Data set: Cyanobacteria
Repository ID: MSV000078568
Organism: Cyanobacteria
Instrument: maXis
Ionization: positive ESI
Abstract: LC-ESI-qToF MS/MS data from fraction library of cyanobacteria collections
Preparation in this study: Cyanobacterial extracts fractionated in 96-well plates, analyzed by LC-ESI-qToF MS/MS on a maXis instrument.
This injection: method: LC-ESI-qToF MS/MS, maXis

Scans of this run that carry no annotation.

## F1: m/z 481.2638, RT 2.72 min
strong (>30%): 481.2601
medium (5-30%): 239.1287 243.0253 267.1241 267.1573 287.0383 291.1599 328.0713 339.0737 350.1607 384.0555 387.6948 401.2404 479.2265

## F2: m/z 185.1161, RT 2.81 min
strong (>30%): 185.1146
medium (5-30%): 95.0882 128.9569 132.0192 140.0569 141.9581 143.0021 146.1226 156.1377 157.1449 163.0134 166.1000 167.1069 168.1093

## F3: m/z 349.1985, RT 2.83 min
strong (>30%): 347.1130 347.1815 349.1948
medium (5-30%): 105.0690 119.0828 137.0631 175.0736 203.0675 235.7954 237.0776 249.1102 329.1035 347.1455 347.2302

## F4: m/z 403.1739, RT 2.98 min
strong (>30%): 403.1719
medium (5-30%): 105.0680 151.0733 161.0629 175.0735 221.0787 271.1117 287.1660 303.1574 307.1920 319.1519 365.1956 367.2025 401.1664

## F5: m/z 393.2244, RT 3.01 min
strong (>30%): 391.2134 393.2261
medium (5-30%): 105.0695 112.1251 135.0848 193.1158 214.1221 215.9636 231.1041 293.2130 313.1195 333.1323 376.1389 376.1722

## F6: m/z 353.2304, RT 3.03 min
strong (>30%): 351.2138 353.2297
medium (5-30%): 135.0798 151.0766 161.0948 163.0771 219.1355 287.1686 289.1832 291.1940 317.2064 333.2014 335.1782 337.1612

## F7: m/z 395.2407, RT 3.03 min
strong (>30%): 393.2258 395.2404
medium (5-30%): 151.1128 177.0850 191.1065 207.1043 217.1192 225.1148 267.1223 299.1913 317.1377 361.1674 377.2023 393.1810

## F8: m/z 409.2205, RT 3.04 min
strong (>30%): 407.2014 409.2199
medium (5-30%): 121.0681 225.1115 245.1183 249.1153 269.0837 311.2096 317.1807 389.1542 391.2081 393.1526 406.2802 407.1531

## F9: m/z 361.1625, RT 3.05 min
strong (>30%): 359.1494 361.1631
medium (5-30%): 151.1084 153.0941 197.1331 200.1119 239.0953 258.1143 263.1334 289.1842 299.1198 303.1953 305.1716 359.2179

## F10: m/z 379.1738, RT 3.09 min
strong (>30%): 377.1580 379.1725
medium (5-30%): 105.0696 155.1043 205.1321 207.1375 217.1432 233.1130 259.1286 301.1366 335.1435 361.1605 377.1910 377.2289

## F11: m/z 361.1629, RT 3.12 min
strong (>30%): 361.1598
medium (5-30%): 148.0850 219.1037 237.1489 246.1223 255.0872 261.1495 269.2205 283.1594 319.1807 343.1532 359.1473 359.2269 359.2687

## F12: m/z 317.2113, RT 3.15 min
strong (>30%): 115.0541 239.1255 240.1317 301.2156 315.1255 315.2235
medium (5-30%): 105.0701 121.1010 204.1069 227.0761 237.1097 249.1685 269.1392 276.1121

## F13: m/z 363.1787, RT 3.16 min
strong (>30%): 361.1607 363.1783
medium (5-30%): 145.0997 177.1191 207.0974 233.0862 263.1628 281.2115 294.3303 337.1877 343.1530 347.1807 361.1990 361.2282

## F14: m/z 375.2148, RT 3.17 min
strong (>30%): 279.2324 373.2010 375.2116
medium (5-30%): 111.0505 133.0985 167.0695 181.1063 199.1275 219.1391 231.0912 245.1554 255.0874 357.0884 373.1305

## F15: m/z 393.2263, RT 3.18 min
strong (>30%): 393.2243
medium (5-30%): 391.2088
weak (<5%): 170.1929 173.0960 225.1084 253.1724 265.1080 303.1614 307.1136 319.1227 357.1673 359.1832 375.2134 390.2838

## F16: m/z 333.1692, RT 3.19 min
strong (>30%): 331.1879 333.1650
medium (5-30%): 121.1038 205.1237 277.2097 283.1404 289.0583 289.1789 295.2208 313.1785 313.2367 317.2123 331.1491 331.2320

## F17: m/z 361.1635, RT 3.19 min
strong (>30%): 361.1607
medium (5-30%): 105.0708 171.0625 179.1457 181.1233 193.1193 211.1062 217.1255 219.1807 245.1156 261.1469 267.1542 315.1598 359.1474

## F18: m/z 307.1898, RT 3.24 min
strong (>30%): 291.1932 305.1361 305.1704 307.1863
medium (5-30%): 105.0709 119.0849 179.1031 193.1196 217.0807 249.1791 273.1840 287.1649 289.1766 290.1811

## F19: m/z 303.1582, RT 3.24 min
strong (>30%): 303.1549
medium (5-30%): 121.0717 126.9870 135.0768 137.0583 163.1129 167.0890 178.0844 189.0935 199.0320 223.1322 245.1523 301.1443 301.1812

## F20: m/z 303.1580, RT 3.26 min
strong (>30%): 303.1569
medium (5-30%): 122.1027 133.1030 149.0973 151.1156 153.0285 162.0492 207.0400 226.1051 258.1772 261.1508 265.1855 277.1776 282.0898

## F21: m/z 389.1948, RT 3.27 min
strong (>30%): 145.1029 181.1203 203.1027 205.1331 207.0938 209.1134 265.1816 273.1829 277.1752 289.1844 291.1948 338.2406 371.1537
medium (5-30%): 306.1783

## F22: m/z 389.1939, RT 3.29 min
strong (>30%): 191.0680 193.1241 209.1158 263.1265 265.1825 279.2048 289.1806 306.1841 335.2187 355.1891 371.1497 387.1822 389.1941
medium (5-30%): 105.0691

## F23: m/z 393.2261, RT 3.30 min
strong (>30%): 393.2250
medium (5-30%): 391.2084
weak (<5%): 105.0707 109.0666 149.0266 207.0975 244.1750 253.1704 289.1548 294.2110 305.1737 355.1474 375.1826 375.2167

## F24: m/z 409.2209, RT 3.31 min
strong (>30%): 407.2044 409.2185
medium (5-30%): 121.0674 125.0657 239.1014 330.1804 331.1938 335.1434 349.2065 391.2062 392.2118 406.1835 406.2834 407.2891

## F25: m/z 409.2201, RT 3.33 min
strong (>30%): 407.2039 409.2182
medium (5-30%): 175.0750 177.1360 189.1265 277.1440 279.1542 335.1803 347.2270 349.2024 363.1809 391.2160 406.2811 407.2852

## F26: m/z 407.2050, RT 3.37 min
strong (>30%): 407.2044
medium (5-30%): 109.0629 163.1152 175.0761 197.1291 275.2024 279.1552 291.1274 325.2014 345.1665 389.1942 405.1877 405.2253 405.2610

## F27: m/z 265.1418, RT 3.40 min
strong (>30%): 265.1411
medium (5-30%): 123.0462 125.0233 221.1180 247.1353 249.1435 249.1845 263.1237 263.1602
weak (<5%): 141.0716 201.1350 216.0888 219.0449 221.1883

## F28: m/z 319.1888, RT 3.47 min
strong (>30%): 319.1858
medium (5-30%): 145.1004 155.0825 199.1441 275.2065 289.1359 301.2117 317.1701 317.2092
weak (<5%): 145.0682 171.0767 201.0190 299.0985 317.1401

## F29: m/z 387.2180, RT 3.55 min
strong (>30%): 387.2154
medium (5-30%): 147.1180 149.0984 201.1379 275.1789 295.1916 307.2140 311.2198 363.7573 367.2083 371.1869 385.1599 385.2002 385.2774

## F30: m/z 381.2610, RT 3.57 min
strong (>30%): 379.2444 381.2610
medium (5-30%): 149.0568 207.1002 223.1280 235.1325 262.0779 278.1328 306.1786 319.1919 325.1651 331.2007 361.1985 371.1850

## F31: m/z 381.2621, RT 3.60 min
strong (>30%): 381.2606
medium (5-30%): 223.1311 325.1712 379.2059 379.2452
weak (<5%): 173.1392 199.1255 294.1796 301.1360 303.1574 333.2041 349.2226 378.2305 379.1624

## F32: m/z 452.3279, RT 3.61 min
strong (>30%): 299.2054 299.7056 308.2109 308.7136 309.1739 327.1828
medium (5-30%): 182.1064 235.2033 253.2181 290.1972 309.2096 328.1850 345.1941 346.1971

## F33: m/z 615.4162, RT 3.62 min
strong (>30%): 253.2162 309.1733 311.2167 325.1933 327.1846 331.1851 615.4123
medium (5-30%): 254.2205 267.1597 310.1767 329.1659 375.2023 597.3999 598.4021

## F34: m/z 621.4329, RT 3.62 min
strong (>30%): 315.1898 333.2017
medium (5-30%): 311.2184 316.1906 331.1874 334.2043 335.2161 337.2349
weak (<5%): 312.2177 317.2013 332.1914 336.2235

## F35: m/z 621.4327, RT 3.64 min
strong (>30%): 315.1906 333.2021
medium (5-30%): 311.2208 316.1940 331.1879 332.1890 334.2058 335.2172 337.2328

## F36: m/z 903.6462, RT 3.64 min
strong (>30%): 327.1841 579.3929 597.4033 615.4147 616.4167
medium (5-30%): 309.1734 310.1811 333.2010 345.1964 561.3859 580.3973 581.3908 598.4069 617.4195

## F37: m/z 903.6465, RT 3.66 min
strong (>30%): 579.3928 597.4029 615.4151 616.4177
medium (5-30%): 309.1727 310.1755 327.1847 328.1866 333.1996 345.1933 561.3831 580.3950 598.4091 617.4164

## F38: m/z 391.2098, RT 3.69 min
strong (>30%): 311.2177 391.2083
medium (5-30%): 133.0984 177.0913 247.1786 269.1442 279.1858 307.1390 312.2206 345.1956 347.1804 357.1767 389.1939 389.2274

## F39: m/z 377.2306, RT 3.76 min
strong (>30%): 375.2126 377.2277
medium (5-30%): 109.0689 119.0853 250.1127 281.2478 309.1720 357.1718 359.2067
weak (<5%): 156.1052 247.2104 342.2177 351.1667 354.1604

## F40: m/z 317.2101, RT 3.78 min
strong (>30%): 239.1618 279.2278
medium (5-30%): 137.1374 205.1313 251.1683 254.1577 261.2116 269.1686 280.2342 285.1429 301.2166 315.1541 315.2228 317.2082

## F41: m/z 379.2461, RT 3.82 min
strong (>30%): 377.2299 379.2446
medium (5-30%): 333.2021 376.2143
weak (<5%): 123.0844 195.0964 232.0817 299.2402 301.2127 317.2118 337.1534 341.1353 349.2048 377.3048

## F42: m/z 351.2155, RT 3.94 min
strong (>30%): 263.1251 349.1952 351.2166
medium (5-30%): 171.1214 234.1574 271.1284 275.1631 277.1798 289.1774 305.1718 333.1703 333.2018 335.2290 336.2537

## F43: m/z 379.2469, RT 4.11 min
strong (>30%): 379.2461
medium (5-30%): 207.0629 211.0941 377.2312
weak (<5%): 121.1024 151.1023 160.9919 205.1971 221.1499 236.1437 277.2188 281.1733 313.1658 327.0844

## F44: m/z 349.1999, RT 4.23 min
strong (>30%): 349.1987
medium (5-30%): 223.1317 347.1851 347.2157
weak (<5%): 133.0986 220.9459 233.1471 235.1662 251.1246 277.1414 277.1812 289.1344 293.1726 315.1874

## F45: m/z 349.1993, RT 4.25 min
strong (>30%): 349.1985
medium (5-30%): 223.1297 347.1792 347.2162
weak (<5%): 147.0434 181.1037 195.0992 207.0997 289.1519 289.1804 291.1387 305.1829 328.6668 333.2033

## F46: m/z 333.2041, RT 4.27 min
strong (>30%): 331.1867 333.2038
medium (5-30%): 94.0451 119.0959 163.0807 193.1077 201.1644 266.0139 275.1704 277.1846 288.2099 297.2605 315.2511 317.2118

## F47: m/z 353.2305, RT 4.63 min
strong (>30%): 353.2307
medium (5-30%): 133.0618 165.0986 188.1178 207.1231 233.1561 290.1862 305.1754 325.7110 337.2419 341.1784 351.2042 351.2436 351.2789

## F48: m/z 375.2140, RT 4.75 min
strong (>30%): 375.2129
medium (5-30%): 163.1482 184.1456 193.0902 201.1492 275.1637 289.1837 315.1900 331.7734 335.2043 341.2030 345.1866 373.1966 373.2460

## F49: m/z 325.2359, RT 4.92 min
strong (>30%): 325.2354
medium (5-30%): 113.1513 122.0680 131.0856 171.0965 261.1483 262.1521 275.2059 285.2738 306.2510 307.1983 307.2652 323.1945 323.2184

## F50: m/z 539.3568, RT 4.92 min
strong (>30%): 325.1596 539.3522
medium (5-30%): 155.0673 212.0993 223.1077 234.1022 269.1423 269.2074 326.1672 366.2020 418.1876 489.4909 503.3317 537.3044

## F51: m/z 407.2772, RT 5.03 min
strong (>30%): 407.2726
medium (5-30%): 168.0759 235.2043 236.1808 275.2068 295.1644 304.3087 342.0419 366.9644 375.2610 404.2567 405.1783 405.2220 405.2617

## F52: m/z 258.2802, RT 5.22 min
strong (>30%): 258.2790
medium (5-30%): 256.2632 256.2981
weak (<5%): 136.9280 143.0238 153.0892 169.1250 189.0855 196.1814 211.1295 213.1209 226.1802 240.2649 256.1738

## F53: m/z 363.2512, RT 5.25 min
strong (>30%): 361.2333 363.2513
weak (<5%): 93.0710 115.0391 133.1031 151.0570 161.0552 181.0502 193.0717 247.0889 286.3142 319.1945 323.1374 339.1474

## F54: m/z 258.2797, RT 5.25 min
strong (>30%): 258.2781
medium (5-30%): 98.0670 107.0849 142.1255 165.0962 197.1163 217.9594 237.2125 238.2312 241.1615 243.2118 256.1642 256.2279 256.2980

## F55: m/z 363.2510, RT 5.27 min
strong (>30%): 361.2342 363.2514
weak (<5%): 113.0266 143.0702 190.1106 191.0309 240.1028 269.2178 315.2019 324.2048 325.1816 354.1653 361.1532 361.2035

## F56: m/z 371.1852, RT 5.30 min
strong (>30%): 291.1906 293.2092
medium (5-30%): 119.0156 147.1205 179.1140 186.1388 187.0223 217.0848 247.0972 268.2682 290.8888 294.2099 332.2596 369.2325

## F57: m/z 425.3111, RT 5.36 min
strong (>30%): 309.1752 327.1843 416.3024 425.3090
medium (5-30%): 225.2200 235.2053 253.2160 290.1979 290.6988 291.1636 299.2061 299.7055 328.1887 345.1914

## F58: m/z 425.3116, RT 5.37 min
strong (>30%): 235.2052 253.2165 290.1986 299.2056 299.7072 309.1735 327.1831 416.3052 425.3086
medium (5-30%): 217.1966 225.2211 310.1764 345.1918 416.8081

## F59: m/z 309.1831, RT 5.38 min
strong (>30%): 290.2007 299.2039 299.7036
medium (5-30%): 182.1084 235.2110 289.1584 290.3119 290.6998 291.1647 291.1978 292.2036 293.2133 300.2107 302.1666

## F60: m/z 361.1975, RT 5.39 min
strong (>30%): 293.2082
medium (5-30%): 160.8329 189.0552 205.0631 271.2314 294.2115 295.2137 309.1812 327.2501 328.1940 333.2009 341.1915 359.1711 359.2174

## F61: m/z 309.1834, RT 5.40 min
strong (>30%): 290.2001 299.2042 299.7069
medium (5-30%): 164.0960 179.0679 182.1060 187.0319 235.2058 245.1573 290.7017 291.1612 292.1619 297.1794 300.2072

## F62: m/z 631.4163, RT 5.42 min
strong (>30%): 293.2100 361.1955
medium (5-30%): 294.2124 362.1978 363.2495

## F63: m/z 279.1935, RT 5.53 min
strong (>30%): 279.1932
medium (5-30%): 233.0712 277.2163
weak (<5%): 45.9201 91.0526 135.1161 147.0696 149.0456 165.9231 166.1308 242.1931 243.2086 274.1147 277.1715

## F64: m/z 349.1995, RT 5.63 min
strong (>30%): 347.2193 349.1980
medium (5-30%): 333.2072
weak (<5%): 163.0772 185.0814 247.1479 261.0645 308.7305 317.1376 319.2073 324.7174 327.1859 331.1976 347.3332

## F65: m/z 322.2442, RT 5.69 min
strong (>30%): 279.1932 307.2264 322.2428
medium (5-30%): 125.0982 165.1701 179.1456 216.1558 219.2066 252.9694 263.2379 278.2156 281.2475 305.2104 320.2063

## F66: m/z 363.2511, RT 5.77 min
strong (>30%): 361.2349 363.2505
weak (<5%): 91.0547 115.9569 137.0913 142.0072 251.0809 263.1300 268.1447 270.8958 271.2038 325.0979 325.1517 361.1682

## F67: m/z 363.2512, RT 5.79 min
strong (>30%): 361.2354 363.2516
weak (<5%): 111.0423 116.9814 121.0654 158.9634 222.1667 226.9482 232.1245 252.0751 269.1884 287.3123 316.2311 337.1497

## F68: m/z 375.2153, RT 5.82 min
strong (>30%): 375.2135
medium (5-30%): 188.0441 221.1175 232.0816 237.9240 263.0971 301.1746 317.1717 318.1762 331.1777 337.2112 341.2102 373.1918 373.2344

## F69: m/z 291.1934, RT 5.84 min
strong (>30%): 160.1330 291.1925
medium (5-30%): 142.1231 149.0246 208.2101 267.1444 273.2141 289.1778
weak (<5%): 102.0945 116.1024 147.1203 177.1272 251.1244 276.1978

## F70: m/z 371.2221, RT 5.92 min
strong (>30%): 371.2205
medium (5-30%): 87.0692 149.1307 157.1042 248.1623 279.2293 287.1734 291.2314 293.2115 311.1827 333.1994 355.2968 357.2802 369.2895

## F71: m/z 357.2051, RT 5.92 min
strong (>30%): 184.9539 195.1373 203.1411 208.1010 234.1601 235.1997 249.1833 275.1980 276.9294 300.0979 322.3900 333.2031 341.1808 357.2015

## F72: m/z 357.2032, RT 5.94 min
strong (>30%): 139.0790 154.9144 169.1225 207.2121 215.1800 220.9345 236.0828 291.2000 319.1466 323.2556 336.8863 338.2392 355.1863 357.2046

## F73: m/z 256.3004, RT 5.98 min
strong (>30%): 256.3020
medium (5-30%): 125.0569 125.1259 138.1348 159.1165 171.0251 177.1220 178.1644 181.0825 187.0577 197.1137 205.0920 209.0613 225.0833

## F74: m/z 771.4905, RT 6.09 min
strong (>30%): 771.4899
medium (5-30%): 139.0696 143.0833 235.0290 277.1216 281.2518 335.1788 362.2331 377.2319 405.2576 413.2656 476.2770 716.3087 768.5604

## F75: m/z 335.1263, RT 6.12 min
strong (>30%): 335.1249
medium (5-30%): 291.1982 320.2255 333.1475 333.2038
weak (<5%): 105.0678 121.1154 133.1053 155.1099 159.0785 167.1481 267.9386 289.1699 309.8113

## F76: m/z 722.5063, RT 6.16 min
strong (>30%): 205.0973 321.2402 361.2425 425.1972 722.5046
medium (5-30%): 286.0042 330.1148 335.2622 345.2400 375.6808 383.2132 397.1806 397.2084 706.5011

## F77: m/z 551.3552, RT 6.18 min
strong (>30%): 551.3514
medium (5-30%): 125.0543 148.1163 183.1069 209.1528 236.1312 273.1525 283.1067 318.1760 338.1323 347.0726 391.1822 471.1949 549.3351

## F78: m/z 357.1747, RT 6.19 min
strong (>30%): 122.1052 135.0870 151.0763 152.1128 183.1150 188.1585 201.1573 229.0683 250.0939 279.2293 283.2004 301.1451 342.2104 355.2448

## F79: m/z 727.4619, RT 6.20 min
strong (>30%): 727.4580
weak (<5%): 139.8894 213.0508 286.9539 301.1410 361.2299 515.7797 565.1674 595.1882 641.3629 642.3442 706.4925 723.5035 724.5144

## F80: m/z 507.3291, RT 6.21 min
strong (>30%): 507.3245
medium (5-30%): 161.1004 169.0575 199.0992 213.1641 262.1163 314.1067 341.2061 427.1846 459.1934 504.3630 504.8190 505.2751 505.3167

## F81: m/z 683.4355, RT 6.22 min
strong (>30%): 683.4329
weak (<5%): 153.0891 200.1064 257.1366 303.1812 341.2213 347.2253 349.1786 361.2261 403.0609 405.2246 597.3291 679.4871 680.4847

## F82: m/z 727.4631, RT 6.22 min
strong (>30%): 727.4610
weak (<5%): 143.0904 213.1150 220.9370 264.0794 274.1412 284.0455 337.2369 376.1982 393.2118 445.2324 621.2653 716.7560 725.4405

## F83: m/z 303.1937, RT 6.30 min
strong (>30%): 303.1937
medium (5-30%): 123.0795 149.0944 175.1488 194.1241 209.1188 237.1942 247.2573 260.2032 265.2598 282.1304 284.6868 289.1569 301.1401

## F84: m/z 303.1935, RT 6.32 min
strong (>30%): 303.1921
medium (5-30%): 173.1370 179.1405 187.1446 189.0389 208.1470 217.1579 225.0771 236.9060 257.1558 301.1381 301.2161
weak (<5%): 161.1310 225.8959

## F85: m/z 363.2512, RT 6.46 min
strong (>30%): 363.2499
medium (5-30%): 143.0785 145.0157 149.1016 226.9380 227.1239 236.1346 249.1503 271.1671 283.1003 293.2168 335.2406 361.1524 361.2303

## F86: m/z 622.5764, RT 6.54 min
strong (>30%): 270.3126 331.2238
medium (5-30%): 158.1288 177.1377 271.3195 310.1342 319.2261 332.2232 429.0385 462.1374 619.2136 619.3885 619.4712 620.4078

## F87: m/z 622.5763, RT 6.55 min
strong (>30%): 270.3148
medium (5-30%): 97.0663 143.0999 205.1573 236.1163 271.1671 271.3175 272.3235 315.2368 446.0053 573.4259 575.3338 620.3990 622.5759

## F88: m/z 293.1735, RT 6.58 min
strong (>30%): 293.1718
medium (5-30%): 105.0680 142.1279 147.1107 151.1181 158.9632 160.1337 191.1462 226.9590 237.1052 242.1050 271.1344 273.2111 291.1874

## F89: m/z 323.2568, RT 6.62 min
strong (>30%): 323.2552
medium (5-30%): 109.0650 141.1306 143.1115 240.0286 265.2570 321.2028 321.2343
weak (<5%): 135.1139 171.1247 259.1672 284.2737 285.2746 321.2691

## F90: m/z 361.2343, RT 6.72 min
strong (>30%): 359.2181 361.2351
medium (5-30%): 226.9512 278.8672 286.3111 293.2032 318.2301 339.2980 358.2971
weak (<5%): 137.1331 204.9552 339.1257 347.2330 358.1201

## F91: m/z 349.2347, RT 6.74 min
strong (>30%): 349.2359
medium (5-30%): 129.9919 175.1170 192.1159 223.1248 264.9014 267.0273 270.3178 273.0810 279.1627 293.1739 303.1568 347.2082 347.2564
